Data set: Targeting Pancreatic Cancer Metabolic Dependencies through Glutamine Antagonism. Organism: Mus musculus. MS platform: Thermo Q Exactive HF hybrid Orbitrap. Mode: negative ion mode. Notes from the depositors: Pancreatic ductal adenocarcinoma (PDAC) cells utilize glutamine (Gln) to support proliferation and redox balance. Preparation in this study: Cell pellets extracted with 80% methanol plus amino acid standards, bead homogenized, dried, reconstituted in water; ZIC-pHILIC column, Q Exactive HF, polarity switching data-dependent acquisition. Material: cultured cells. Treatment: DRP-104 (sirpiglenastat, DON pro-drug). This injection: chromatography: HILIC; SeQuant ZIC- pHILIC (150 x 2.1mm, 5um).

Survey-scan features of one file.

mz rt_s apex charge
96.9515 974 4.1e4 -
422.0856 974 3.0e4 -
307.0788 978 3.4e4 -
121.8468 978 3.3e4 -
190.9721 980 1.0e5 -
80.9639 980 1.0e5 -
94.9625 980 9.8e4 -
127.9825 980 3.9e4 -
134.8641 981 6.3e4 -
304.0597 981 3.6e4 -
154.9646 981 3.5e4 -
121.8450 982 3.0e4 -
77.9687 984 2.9e4 -
121.8679 984 2.7e4 -
117.0180 985 8.8e4 -
127.9834 986 3.0e4 -
78.9455 986 3.0e4 -
80.9639 988 9.0e4 -
419.0869 988 5.0e4 -
96.9855 988 4.6e4 -
78.9705 988 3.4e4 -
121.8455 988 3.2e4 -
132.8666 989 1.1e5 -
118.9502 989 5.5e4 -
173.9566 989 4.9e4 -
404.1295 990 3.0e4 -
94.9961 992 1.0e5 -
114.9006 992 2.8e4 -
127.8965 993 2.6e4 -
169.0975 994 3.6e4 -
390.1139 996 1.2e5 -
128.0347 996 4.7e4 -
94.9631 997 8.4e4 -
194.9394 997 2.8e4 -
179.0552 998 3.5e4 -
126.9037 1000 9.7e4 -
96.9850 1000 2.7e4 -
386.1678 1001 3.7e4 -
121.8455 1002 3.5e4 -
157.1224 1002 2.7e4 -
